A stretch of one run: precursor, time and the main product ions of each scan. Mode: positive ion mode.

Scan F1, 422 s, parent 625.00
84.9599:46.53
116.0703:23.67
201.0468:40.33
252.1748:52.34
254.1905:26.78
266.1909:45.48
268.2065:50.34
270.2390:45.70
272.2381:86.13
278.1905:23.52
279.0937:40.04
280.2065:56.84
282.2210:43.77
284.2374:100.00
286.2533:98.14
298.2528:25.17
417.2460:24.51
429.1887:34.72

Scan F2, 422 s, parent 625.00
84.9598:49.93
116.0705:41.46
201.0464:38.31
252.1753:44.68
254.1902:31.76
266.1900:46.34
268.2051:55.47
270.2396:71.48
272.2379:85.35
278.1900:30.74
279.0935:39.84
280.2059:57.57
282.2222:37.48
284.2373:100.00
286.2526:87.01
298.2529:26.86
330.2642:29.52
429.1880:49.05

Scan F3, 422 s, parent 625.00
84.9598:49.98
116.0703:51.76
201.0472:36.06
252.1750:41.26
254.1902:29.32
266.1904:44.56
268.2059:57.03
270.2408:91.80
272.2372:73.49
278.1905:41.33
279.0936:40.21
280.2062:54.64
282.2217:36.79
284.2374:100.00
286.2519:84.38
298.2527:27.54
330.2642:39.55
429.1879:66.06

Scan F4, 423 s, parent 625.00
84.9601:52.78
116.0704:53.71
201.0470:37.16
252.1749:33.98
254.1906:28.66
266.1913:54.10
268.2060:60.01
270.2397:100.00
272.2376:77.00
278.1904:42.68
279.0941:38.67
280.2067:58.94
282.2214:39.60
284.2374:97.22
286.2530:84.13
298.2529:33.06
330.2636:35.89
429.1877:76.32

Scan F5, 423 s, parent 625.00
84.9603:53.96
116.0706:49.39
201.0470:40.50
252.1749:31.47
254.1903:33.08
266.1906:54.25
268.2059:60.89
270.2405:78.32
272.2375:79.83
278.1916:41.80
279.0937:37.45
280.2055:53.71
282.2221:39.45
284.2376:100.00
286.2525:79.88
298.2532:34.64
330.2649:32.47
429.1886:98.93

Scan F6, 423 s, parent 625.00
84.9600:42.63
116.0713:33.13
201.0470:32.25
248.1436:36.74
254.1909:23.02
266.1908:49.56
268.2062:52.73
270.2390:52.59
272.2371:63.77
278.1906:30.44
279.0945:39.65
280.2061:43.80
282.2216:35.82
284.2374:86.04
286.2527:70.07
296.2374:26.12
298.2533:32.84
429.1880:100.00

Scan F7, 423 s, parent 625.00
84.9600:36.69
201.0471:27.56
240.2325:29.08
248.1432:40.75
254.1910:21.80
266.1913:41.46
268.2058:41.63
270.2414:23.45
272.2375:54.98
274.2537:21.02
279.0942:29.57
280.2060:34.77
282.2218:28.86
284.2374:72.07
286.2534:59.18
296.2372:23.03
298.2522:25.34
429.1880:100.00

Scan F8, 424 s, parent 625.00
84.9597:35.11
201.0471:32.54
240.2325:74.41
248.1438:52.59
254.1900:19.82
266.1903:36.77
268.2060:40.01
270.2258:23.18
272.2379:52.73
274.2542:25.93
279.0931:25.66
280.2058:34.33
282.2215:27.98
284.2371:67.77
286.2531:59.91
296.2370:28.37
298.2529:27.27
429.1884:100.00

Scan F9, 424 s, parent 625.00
84.9600:27.76
201.0460:16.85
240.2323:100.00
241.2363:17.29
248.1435:40.48
266.1909:27.59
268.2061:26.00
270.2245:16.21
272.2373:35.99
274.2545:22.34
279.0942:18.68
280.2066:27.20
282.2216:20.84
284.2376:49.76
286.2531:41.65
296.2371:18.92
298.2528:14.70
429.1880:62.55

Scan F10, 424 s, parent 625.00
84.9595:15.44
201.0464:10.59
240.2326:100.00
241.2358:14.11
248.1440:21.37
266.1912:15.64
268.2063:14.21
272.2376:20.92
274.2534:14.43
279.0944:11.13
280.2065:16.33
282.2221:13.07
284.2373:28.52
286.2533:23.44
296.2383:11.76
298.2545:11.21
395.1685:9.96
429.1892:31.47

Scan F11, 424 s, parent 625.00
84.9597:11.51
201.0470:8.48
240.2324:100.00
241.2354:15.48
248.1438:11.47
266.1903:10.50
268.2068:10.64
272.2379:15.06
274.2539:10.14
279.0935:8.41
280.2057:10.82
282.2219:9.62
284.2372:20.26
286.2531:17.79
296.2379:9.00
365.2782:8.62
429.1886:16.54
445.2698:8.06

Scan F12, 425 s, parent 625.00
84.9598:9.52
201.0466:7.34
240.2325:100.00
241.2360:16.28
248.1437:8.19
254.1907:6.77
266.1906:9.72
268.2057:8.90
272.2368:11.52
274.2545:8.39
279.0930:8.17
280.2061:10.05
282.2216:7.57
284.2369:17.69
286.2528:14.06
298.2532:7.51
365.2778:11.15
429.1888:8.15

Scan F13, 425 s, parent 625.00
84.9598:8.48
201.0466:6.43
240.2325:100.00
241.2357:15.72
248.1445:5.71
252.1748:5.66
254.1904:5.24
266.1910:8.10
268.2061:8.72
272.2371:11.99
274.2548:6.00
279.0945:6.63
280.2063:9.33
282.2216:7.07
284.2373:16.25
286.2531:14.62
298.2531:6.72
365.2779:13.78

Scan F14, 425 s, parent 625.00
84.9599:27.93
91.0546:6.69
95.0857:5.50
201.0474:7.26
240.2331:100.00
241.2365:15.17
252.1759:5.42
266.1911:8.83
268.2059:8.51
272.2387:11.40
274.2553:5.68
279.0948:7.60
280.2065:10.38
282.2230:7.30
284.2381:16.13
286.2542:14.06
298.2542:7.77
365.2790:9.13

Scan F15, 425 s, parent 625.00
84.9600:13.70
91.0545:7.60
201.0472:9.00
240.2328:100.00
241.2354:15.00
252.1747:7.10
254.1912:7.75
266.1907:13.10
268.2063:13.11
272.2372:15.56
279.0940:8.87
280.2062:13.95
282.2218:11.13
284.2375:23.11
286.2538:21.55
296.2374:6.81
298.2521:10.44
365.2781:15.27

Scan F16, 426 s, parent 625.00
84.9599:22.62
91.0546:16.50
201.0467:14.12
222.1275:11.83
240.2324:100.00
241.2359:15.86
252.1751:11.44
266.1909:19.71
268.2065:21.29
272.2372:24.91
279.0942:17.93
280.2065:22.50
282.2217:15.62
284.2375:34.40
286.2532:35.42
296.2376:11.04
298.2534:18.44
365.2780:17.30

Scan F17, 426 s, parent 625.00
84.9597:31.79
91.0543:42.85
201.0472:27.05
222.1277:25.59
240.2326:100.00
252.1755:18.31
254.1894:16.56
266.1905:31.08
268.2060:32.37
270.2220:18.30
272.2370:38.53
274.2561:16.20
279.0939:23.44
280.2063:35.16
282.2217:24.79
284.2371:54.00
286.2530:63.09
298.2534:27.95

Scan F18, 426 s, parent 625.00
84.9597:48.07
91.0543:72.61
201.0466:35.94
222.1275:47.24
240.2327:70.17
252.1754:22.78
266.1901:36.47
268.2064:47.75
270.2229:22.92
272.2371:49.37
279.0939:36.16
280.2065:50.20
282.2220:35.84
284.2376:74.71
286.2531:100.00
296.2381:24.67
298.2540:42.21
429.1898:22.55

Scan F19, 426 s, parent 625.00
84.9601:42.07
91.0544:85.40
201.0469:30.00
222.1280:45.07
236.1428:22.46
240.2323:32.37
266.1909:32.42
268.2065:39.89
272.2379:44.92
279.0935:29.37
280.2056:43.99
282.2217:30.13
284.2375:66.89
286.2534:100.00
296.2377:23.46
298.2531:36.11
411.1616:23.47
429.1885:37.38

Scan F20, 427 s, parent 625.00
84.9600:48.32
91.0543:87.26
201.0463:24.88
222.1279:52.00
236.1431:31.01
266.1913:29.47
268.2067:42.92
270.2225:23.91
272.2378:43.97
279.0938:28.93
280.2066:43.60
282.2229:30.37
284.2379:67.14
286.2530:100.00
296.2377:24.01
298.2531:38.45
411.1630:34.11
429.1891:47.63

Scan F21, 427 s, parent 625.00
84.9597:44.65
91.0543:73.78
201.0465:32.40
222.1279:51.61
236.1436:37.26
266.1914:26.15
268.2058:40.01
272.2375:42.36
279.0932:27.61
280.2059:45.75
282.2213:29.76
284.2374:62.55
286.2532:100.00
298.2536:40.84
311.1475:24.26
335.1846:24.98
411.1633:42.07
429.1890:57.52

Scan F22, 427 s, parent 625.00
84.9599:39.97
91.0548:60.06
201.0465:29.61
221.1194:20.59
222.1276:42.55
236.1434:37.30
266.1907:22.57
268.2060:37.87
272.2382:37.57
279.0937:28.52
280.2062:38.92
282.2216:23.96
284.2375:58.79
286.2530:100.00
298.2537:38.01
311.1470:52.34
411.1631:45.12
429.1883:53.22

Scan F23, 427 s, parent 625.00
84.9598:40.82
91.0544:48.97
201.0467:28.42
221.1197:26.37
222.1280:42.21
236.1431:38.16
250.1589:24.93
266.1913:23.45
268.2063:35.50
272.2373:39.09
279.0939:32.57
280.2064:37.45
284.2372:56.35
286.2534:98.73
298.2534:42.16
311.1470:100.00
411.1621:38.84
429.1886:46.17

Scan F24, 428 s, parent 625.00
84.9597:23.75
91.0545:21.64
201.0471:16.02
222.1273:18.59
236.1441:22.36
250.1596:17.69
268.2065:24.96
272.2373:23.58
279.0941:15.32
280.2070:25.17
282.2219:15.14
284.2374:33.86
286.2536:65.82
298.2540:27.12
311.1466:100.00
312.1511:14.31
411.1634:22.72
429.1884:22.57

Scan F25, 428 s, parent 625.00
84.9602:16.03
91.0543:9.98
201.0467:11.62
236.1432:11.84
250.1600:13.53
266.1915:10.30
268.2066:14.75
272.2375:14.93
279.0948:12.90
280.2063:15.12
282.2220:10.63
284.2377:22.88
286.2532:39.14
298.2531:17.18
311.1471:100.00
312.1503:12.60
411.1622:9.93
429.1887:8.97

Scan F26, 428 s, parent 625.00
84.9598:13.06
201.0467:8.92
222.1275:5.87
236.1434:7.56
250.1585:10.57
266.1908:9.12
268.2061:10.99
270.2221:6.63
272.2372:11.18
279.0939:8.78
280.2062:12.57
282.2214:9.34
284.2372:17.18
286.2532:32.57
296.2374:6.29
298.2529:14.94
311.1468:100.00
312.1494:13.73

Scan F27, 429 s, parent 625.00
84.9599:11.99
201.0469:7.32
250.1586:9.31
252.1747:5.08
254.1907:5.33
266.1909:7.89
268.2068:9.25
272.2381:9.30
279.0941:8.51
280.2069:11.40
282.2221:8.83
284.2376:13.54
286.2536:25.95
292.2067:5.44
296.2387:5.65
298.2531:13.81
311.1470:100.00
312.1506:14.16

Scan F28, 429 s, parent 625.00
84.9601:12.20
201.0471:8.56
250.1594:9.96
252.1745:5.92
254.1909:6.67
266.1911:8.48
268.2064:9.06
270.2238:6.29
272.2376:8.62
279.0943:9.03
280.2067:11.99
282.2221:8.62
284.2375:14.00
286.2536:27.39
298.2529:11.58
311.1472:100.00
312.1505:13.12
395.1688:6.04

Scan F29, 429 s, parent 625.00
84.9597:11.57
201.0468:8.84
250.1587:9.34
252.1747:6.38
254.1899:8.94
266.1915:9.58
268.2063:10.59
272.2372:10.20
274.2557:6.26
279.0946:9.31
280.2066:15.14
282.2216:11.05
284.2366:17.14
286.2532:31.88
298.2530:14.65
311.1468:100.00
312.1500:14.84
395.1681:8.49

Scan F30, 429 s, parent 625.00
84.9602:17.19
201.0473:12.22
250.1595:10.39
252.1752:8.03
254.1905:13.73
266.1906:9.95
268.2063:13.87
272.2381:11.76
279.0942:11.28
280.2062:18.25
282.2223:13.79
284.2376:20.21
286.2534:38.04
296.2380:8.31
298.2536:17.49
311.1470:100.00
312.1508:13.16
395.1678:10.62

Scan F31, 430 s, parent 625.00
84.9598:20.84
201.0466:14.03
250.1598:12.41
252.1750:10.05
254.1912:22.17
266.1912:12.89
268.2063:21.08
272.2385:15.72
279.0941:13.60
280.2068:23.41
282.2227:18.53
284.2380:23.83
286.2531:48.71
296.2383:10.87
298.2537:23.97
311.1476:100.00
312.1509:13.43
395.1678:13.67

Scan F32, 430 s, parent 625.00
84.9598:27.05
201.0473:18.70
254.1912:28.10
266.1907:14.28
268.2057:22.23
271.1878:14.55
272.2380:19.58
279.0946:20.80
280.2067:29.22
282.2223:20.92
284.2385:32.47
286.2537:61.13
288.2900:15.91
296.2386:15.89
298.2542:33.37
311.1472:100.00
395.1685:15.53
411.1635:15.69

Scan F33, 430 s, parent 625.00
84.9599:26.17
201.0469:15.98
254.1903:26.98
266.1906:13.94
268.2061:24.69
271.1892:17.86
272.2392:20.76
279.0943:17.59
280.2066:27.12
282.2227:19.54
284.2376:29.91
286.2534:58.45
288.2889:15.77
296.2380:16.50
298.2532:35.13
311.1469:100.00
347.2325:14.14
411.1630:20.25

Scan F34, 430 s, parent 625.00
84.9598:21.42
201.0459:13.04
254.1905:18.88
268.2065:20.97
271.1891:16.52
272.2384:16.72
279.0944:15.00
280.2058:21.42
282.2218:16.85
284.2380:24.61
286.2531:46.09
288.2886:14.21
296.2384:12.40
298.2533:30.86
311.1467:100.00
312.1504:14.01
347.2328:15.20
411.1626:18.18

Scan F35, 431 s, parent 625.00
84.9602:16.85
201.0478:10.64
254.1909:11.44
268.2067:15.38
271.1891:12.17
272.2390:11.93
279.0938:10.61
280.2060:16.55
282.2218:10.33
284.2378:18.64
286.2536:32.28
296.2384:9.56
298.2540:23.83
311.1474:100.00
312.1508:14.20
331.1522:11.11
347.2334:14.14
411.1627:11.87

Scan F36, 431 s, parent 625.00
84.9600:13.24
201.0473:10.23
214.2534:14.32
250.1603:7.48
268.2052:13.51
271.1880:10.46
272.2394:9.82
279.0935:9.19
280.2063:13.20
282.2218:10.68
284.2379:17.02
286.2529:28.39
298.2534:20.52
311.1469:100.00
312.1510:14.83
331.1517:18.04
347.2321:10.38
411.1627:8.51

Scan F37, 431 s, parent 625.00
84.9601:12.37
201.0468:9.04
214.2535:32.18
268.2063:10.52
271.1883:9.27
272.2382:8.22
274.2543:5.98
279.0938:8.20
280.2061:12.40
282.2219:8.13
284.2377:13.93
286.2534:25.66
298.2533:17.26
311.1471:100.00
312.1510:14.45
331.1519:28.49
347.2330:6.97
411.1637:5.95

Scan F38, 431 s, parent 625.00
84.9596:12.70
201.0464:9.33
214.2532:68.36
215.2568:10.58
266.1900:6.84
268.2067:10.33
271.1880:9.39
272.2375:8.06
279.0939:8.67
280.2060:12.16
282.2212:7.44
284.2379:14.87
286.2529:27.95
298.2531:17.08
311.1468:100.00
312.1501:14.78
331.1519:45.87
332.1559:7.57

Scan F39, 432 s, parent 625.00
84.9598:11.58
201.0468:9.48
214.2532:100.00
215.2572:15.55
266.1909:6.73
268.2064:9.58
271.1879:9.38
272.2371:7.63
279.0938:9.63
280.2068:11.32
282.2226:7.88
284.2378:13.43
286.2534:29.96
298.2532:16.96
311.1469:84.03
312.1503:11.56
331.1521:60.60
332.1548:10.80

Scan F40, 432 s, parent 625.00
84.9602:8.83
201.0474:6.85
214.2534:100.00
215.2568:15.33
266.1908:5.76
268.2069:6.89
271.1888:7.26
272.2382:5.93
279.0939:6.05
280.2069:9.01
284.2380:10.03
286.2534:23.83
296.2380:5.28
298.2538:13.54
311.1469:52.54
312.1506:7.64
331.1520:60.69
332.1559:10.47

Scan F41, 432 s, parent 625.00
84.9599:10.20
201.0472:7.53
214.2533:100.00
215.2567:15.04
266.1907:7.17
268.2066:6.90
271.1887:6.99
274.2538:5.50
279.0946:7.64
280.2070:9.10
282.2223:5.34
284.2376:11.32
286.2533:25.27
296.2379:5.62
298.2538:15.15
311.1473:39.06
331.1521:66.11
332.1563:11.52

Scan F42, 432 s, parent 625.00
84.9598:11.68
201.0473:6.82
214.2535:100.00
215.2566:13.59
266.1906:7.78
268.2066:7.78
271.1886:6.90
272.2378:7.22
279.0942:8.41
280.2063:9.19
282.2225:6.45
284.2381:11.58
286.2534:29.08
296.2381:7.71
298.2538:18.62
311.1473:28.49
331.1523:70.36
332.1560:11.83

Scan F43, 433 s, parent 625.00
84.9598:15.33
201.0476:14.25
214.2536:100.00
215.2569:15.41
254.1916:8.67
266.1910:11.58
268.2067:9.95
272.2376:9.65
279.0933:14.49
280.2066:14.64
284.2375:15.11
286.2528:39.26
296.2375:8.66
298.2537:27.95
311.1470:22.40
331.1522:75.39
332.1562:13.16
359.2209:8.23

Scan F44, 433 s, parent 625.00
84.9599:24.38
201.0465:16.72
214.2535:100.00
215.2574:14.28
254.1921:15.55
266.1906:14.60
268.2056:14.61
272.2376:15.87
279.0942:17.81
280.2064:21.62
282.2215:11.79
284.2377:24.74
286.2535:64.55
296.2373:13.07
298.2530:47.97
311.1474:17.97
331.1521:85.01
332.1549:13.17

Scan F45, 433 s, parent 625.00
84.9602:41.50
201.0473:28.76
214.2532:100.00
254.1912:31.59
266.1906:22.22
268.2066:26.81
272.2375:22.18
274.2545:18.18
279.0944:27.69
280.2067:42.75
282.2216:21.48
284.2381:38.33
286.2534:95.75
287.2573:17.70
298.2530:81.54
299.1839:17.75
300.2690:16.65
331.1522:81.88

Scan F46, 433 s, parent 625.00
84.9599:40.41
201.0473:29.17
214.2535:56.59
254.1907:40.99
263.1989:18.36
266.1913:23.80
268.2056:25.83
272.2380:20.13
279.0938:29.79
280.2067:46.02
282.2210:20.19
284.2374:34.81
286.2534:100.00
296.2390:17.75
298.2528:80.08
299.1833:34.99
331.1522:45.61
531.2582:20.81

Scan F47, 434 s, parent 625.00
84.9601:41.82
201.0474:33.96
214.2536:36.84
254.1912:41.41
266.1914:21.17
268.2063:34.69
272.2377:20.01
279.0939:33.98
280.2069:45.90
282.2221:22.58
284.2380:37.16
286.2534:100.00
287.2557:17.54
298.2534:74.95
299.1837:70.26
331.1527:18.95
411.1640:17.87
531.2587:22.50

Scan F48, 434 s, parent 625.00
84.9599:37.79
201.0472:27.69
214.2540:19.01
236.1438:16.64
254.1910:41.55
263.1987:17.66
266.1899:19.24
268.2060:28.76
272.2372:16.39
279.0939:29.52
280.2060:38.31
282.2215:22.78
284.2373:29.59
286.2537:84.72
298.2532:59.52
299.1832:100.00
300.1869:15.60
531.2584:18.51

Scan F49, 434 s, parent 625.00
84.9600:25.71
201.0475:18.92
228.1399:10.81
236.1438:12.08
254.1908:27.61
266.1915:11.65
268.2075:20.25
272.2380:11.00
274.2551:11.58
279.0934:17.65
280.2060:24.65
282.2221:15.99
284.2379:21.41
286.2533:54.05
298.2534:39.31
299.1836:100.00
300.1872:13.84
491.2384:11.16

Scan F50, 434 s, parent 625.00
77.0388:8.92
84.9598:50.10
91.0549:10.23
172.1707:21.44
201.0468:12.49
236.1457:10.99
254.1910:20.07
266.1915:9.30
268.2076:13.66
279.0944:15.14
280.2077:15.80
282.2237:10.92
284.2384:13.27
286.2540:37.84
298.2541:24.41
299.1842:100.00
300.1880:13.16
491.2394:11.82

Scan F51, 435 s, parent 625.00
84.9602:18.44
172.1697:26.03
201.0468:14.50
236.1443:12.25
254.1913:22.46
266.1908:11.13
268.2059:13.92
274.2543:10.52
279.0939:14.61
280.2063:16.35
282.2226:11.91
284.2384:15.58
286.2537:45.46
298.2533:29.08
299.1835:100.00
300.1870:14.32
311.1478:11.74
491.2381:14.93

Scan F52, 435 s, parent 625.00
84.9599:22.20
172.1703:42.16
201.0476:16.52
228.2696:24.02
236.1441:19.56
254.1912:27.71
266.1897:12.21
268.2083:15.04
279.0948:17.32
280.2065:18.51
282.2222:14.54
284.2373:18.74
286.2533:53.81
298.2534:32.91
299.1839:100.00
300.1874:13.77
311.1472:14.77
491.2371:14.98

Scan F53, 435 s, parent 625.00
84.9599:28.61
172.1703:58.25
201.0479:19.84
228.2693:53.86
236.1441:27.81
254.1906:40.38
266.1909:18.29
268.2063:19.18
279.0934:19.75
280.2071:24.90
282.2222:19.51
284.2376:22.83
286.2534:67.43
298.2534:42.75
299.1833:100.00
311.1474:17.52
343.1885:16.21
358.2266:20.07

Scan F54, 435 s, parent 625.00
84.9598:46.61
172.1699:75.49
201.0464:31.57
228.2692:100.00
236.1434:50.29
254.1906:67.29
262.1601:23.50
266.1901:27.17
268.2067:28.22
279.0938:31.37
280.2063:29.30
282.2220:27.05
284.2378:35.38
286.2532:96.53
298.2528:67.24
299.1833:98.19
300.2687:25.93
358.2273:23.61

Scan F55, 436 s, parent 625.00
84.9596:37.65
172.1691:49.58
201.0471:31.74
221.1200:22.24
228.2693:100.00
236.1432:50.63
242.2847:27.61
254.1910:59.86
262.1600:24.83
266.1904:27.22
268.2068:23.23
279.0932:28.71
280.2068:30.71
282.2216:22.74
284.2370:28.27
286.2529:83.59
298.2531:60.11
299.1832:50.15

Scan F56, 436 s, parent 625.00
84.9600:38.79
172.1697:36.43
201.0465:31.10
219.1876:23.06
228.2690:100.00
236.1441:62.30
242.2848:49.93
254.1902:53.52
262.1590:25.32
266.1901:27.69
279.0944:33.76
280.2063:34.47
282.2226:25.68
284.2376:32.47
286.2529:88.43
298.2533:65.04
299.1840:28.71
300.2691:24.21

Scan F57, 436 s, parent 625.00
84.9599:45.29
201.0467:33.47
219.1873:59.86
221.1194:24.29
228.2689:87.65
236.1436:69.14
242.2846:77.49
254.1904:49.37
262.1591:22.96
266.1915:39.94
268.2042:24.93
279.0942:38.57
280.2061:41.38
282.2216:27.05
284.2372:32.96
286.2534:100.00
298.2534:77.25
300.2692:29.30

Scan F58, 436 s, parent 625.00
84.9597:43.95
201.0471:32.84
219.1877:94.43
221.1191:23.51
228.2695:59.08
236.1440:60.35
242.2847:72.80
254.1906:38.40
266.1904:37.52
268.2064:30.57
279.0933:32.91
280.2065:41.70
282.2220:33.30
284.2372:33.50
286.2534:100.00
298.2534:78.27
300.2686:21.64
431.2610:25.44

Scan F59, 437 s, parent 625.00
84.9598:37.35
201.0467:25.02
219.1878:100.00
228.2697:27.20
236.1436:37.77
242.2844:46.80
254.1915:23.68
266.1898:31.81
268.2065:24.08
279.0938:27.49
280.2066:34.47
282.2219:23.72
284.2373:25.83
286.2534:75.05
292.1940:15.55
298.2535:59.91
300.2675:15.39
431.2611:24.38

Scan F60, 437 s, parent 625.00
84.9601:30.54
201.0463:20.30
219.1875:100.00
228.2699:15.52
236.1434:24.55
242.2850:28.78
254.1909:17.55
266.1905:28.76
268.2066:21.67
274.2529:13.04
279.0939:22.19
280.2072:29.81
282.2217:21.35
284.2386:23.07
286.2532:69.09
298.2525:55.27
431.2618:26.49
495.1278:18.68

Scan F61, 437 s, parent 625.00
84.9601:32.67
201.0474:19.35
219.1874:100.00
236.1432:19.32
242.2850:17.36
254.1908:15.05
266.1911:29.10
268.2055:22.01
279.0942:22.95
280.2056:26.22
282.2226:22.09
284.2380:21.48
286.2537:76.95
292.1918:18.79
298.2532:60.40
411.1637:16.13
431.2618:29.69
495.1271:28.22

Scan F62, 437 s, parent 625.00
84.9599:34.11
201.0467:24.17
219.1876:100.00
236.1443:14.77
254.1915:16.28
266.1908:29.64
268.2061:23.46
274.2542:17.83
279.0937:26.88
280.2071:31.64
282.2224:24.57
284.2378:24.58
286.2530:82.28
292.1943:25.83
298.2531:77.39
411.1622:19.78
431.2612:36.82
495.1261:39.38

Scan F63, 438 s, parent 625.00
84.9595:40.14
201.0464:30.22
219.1875:89.50
266.1911:33.50
268.2059:27.78
274.2541:20.83
279.0942:27.56
280.2067:35.25
282.2218:22.68
284.2381:29.30
286.2531:100.00
292.1929:27.47
298.2531:99.56
311.1480:26.37
411.1626:22.13
431.2617:48.63
495.1268:48.00
505.3348:20.36

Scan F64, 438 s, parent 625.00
84.9599:35.52
201.0466:31.40
219.1879:54.74
266.1909:28.20
268.2062:20.65
279.0935:26.42
280.2067:28.98
282.2227:22.67
284.2383:29.05
286.2534:100.00
287.2572:18.19
292.1928:20.76
298.2534:88.48
311.1472:22.79
411.1634:19.62
431.2619:49.56
495.1265:43.12
505.3355:19.41

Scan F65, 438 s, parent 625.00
84.9598:41.26
201.0467:24.27
219.1876:32.10
262.1773:30.05
266.1914:25.39
268.2067:21.30
279.0933:28.20
280.2063:32.64
282.2220:20.92
284.2374:26.54
286.2530:100.00
294.2217:17.94
298.2528:93.36
300.2689:17.53
311.1466:23.38
431.2614:57.91
495.1265:35.99
505.3355:26.81

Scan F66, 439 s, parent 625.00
84.9599:40.01
201.0467:27.86
219.1880:20.31
262.1782:62.99
266.1916:22.86
268.2061:24.83
274.2544:18.41
279.0941:31.08
280.2069:33.67
282.2220:22.38
284.2373:27.39
286.2533:100.00
287.2565:16.92
298.2528:87.55
311.1486:22.40
431.2614:66.94
495.1263:20.17
505.3335:30.15

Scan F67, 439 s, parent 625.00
84.9599:38.62
111.0451:16.83
130.1591:21.81
201.0476:25.56
228.1388:15.77
262.1771:100.00
263.1785:16.76
266.1911:20.72
268.2064:22.25
279.0938:28.30
280.2065:27.44
282.2225:20.25
284.2381:24.67
286.2534:95.41
287.2579:18.30
298.2532:71.88
431.2625:64.06
505.3358:38.38

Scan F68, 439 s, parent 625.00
84.9599:26.03
111.0442:19.82
130.1588:19.90
201.0465:16.30
262.1777:100.00
263.1789:18.08
266.1898:12.47
268.2051:14.99
279.0937:15.98
280.2063:22.07
282.2216:14.72
284.2383:15.36
286.2533:63.77
298.2532:48.39
357.1707:15.42
357.2030:11.85
431.2608:46.95
505.3346:27.25

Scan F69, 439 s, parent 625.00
84.9600:19.26
111.0441:19.81
130.1591:21.69
201.0468:14.98
262.1776:100.00
263.1801:17.20
266.1916:11.18
268.2071:14.15
279.0939:14.72
280.2058:18.09
282.2209:11.15
284.2375:13.38
286.2531:47.51
298.2534:38.60
300.2685:10.74
357.1704:12.10
431.2614:36.65
505.3349:26.22

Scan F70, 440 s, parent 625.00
84.9599:20.52
111.0443:19.95
130.1592:20.47
201.0469:14.60
262.1776:100.00
263.1790:16.22
268.2058:11.68
279.0941:13.35
280.2054:17.16
282.2215:9.99
284.2377:11.70
286.2531:41.46
298.2537:35.79
300.2689:9.93
357.1677:9.88
357.2031:10.41
431.2607:36.04
505.3346:29.15

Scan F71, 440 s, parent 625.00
84.9596:20.74
111.0443:18.86
130.0656:11.13
130.1591:19.57
201.0467:13.39
262.1777:100.00
263.1795:16.10
268.2068:15.50
279.0934:15.38
280.2065:19.02
282.2213:11.49
284.2382:12.29
286.2529:43.12
298.2530:38.96
300.2687:16.24
357.2043:11.43
431.2614:38.28
505.3342:34.50

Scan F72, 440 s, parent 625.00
84.9599:27.51
111.0445:20.01
130.0654:19.48
130.1592:19.89
201.0465:16.16
262.1776:100.00
263.1793:15.60
268.2066:18.43
279.0935:19.02
280.2056:22.94
282.2224:13.56
284.2369:15.38
286.2532:55.13
298.2535:50.44
300.2683:23.67
357.2032:15.10
431.2614:43.68
505.3352:50.78

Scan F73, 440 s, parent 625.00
84.9599:38.09
111.0444:22.79
130.0657:42.31
130.1592:20.46
199.0869:24.19
201.0470:26.54
262.1776:100.00
268.2060:26.34
270.2224:18.97
279.0934:28.20
280.2063:32.98
282.2225:22.74
284.2382:21.88
286.2529:79.20
298.2532:77.00
300.2683:46.17
431.2611:59.08
505.3342:85.40

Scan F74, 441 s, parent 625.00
84.9598:42.65
130.0656:48.80
199.0870:32.54
201.0476:28.81
262.1773:70.75
266.1916:23.33
268.2058:34.25
270.2224:22.34
279.0948:34.33
280.2072:40.60
282.2215:21.53
284.2371:22.42
286.2533:87.21
298.2535:85.69
300.2690:55.03
357.2045:23.57
431.2615:53.56
505.3349:100.00

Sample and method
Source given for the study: cover crops
Preparation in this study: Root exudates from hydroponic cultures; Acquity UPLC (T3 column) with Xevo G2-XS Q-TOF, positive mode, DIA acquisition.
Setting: hydroponic
Material: root exudate
Method: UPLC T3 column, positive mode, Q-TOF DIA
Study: CoverCrop RootExudates LCMS/MS DIA
Keywords: cover crops, root exudates
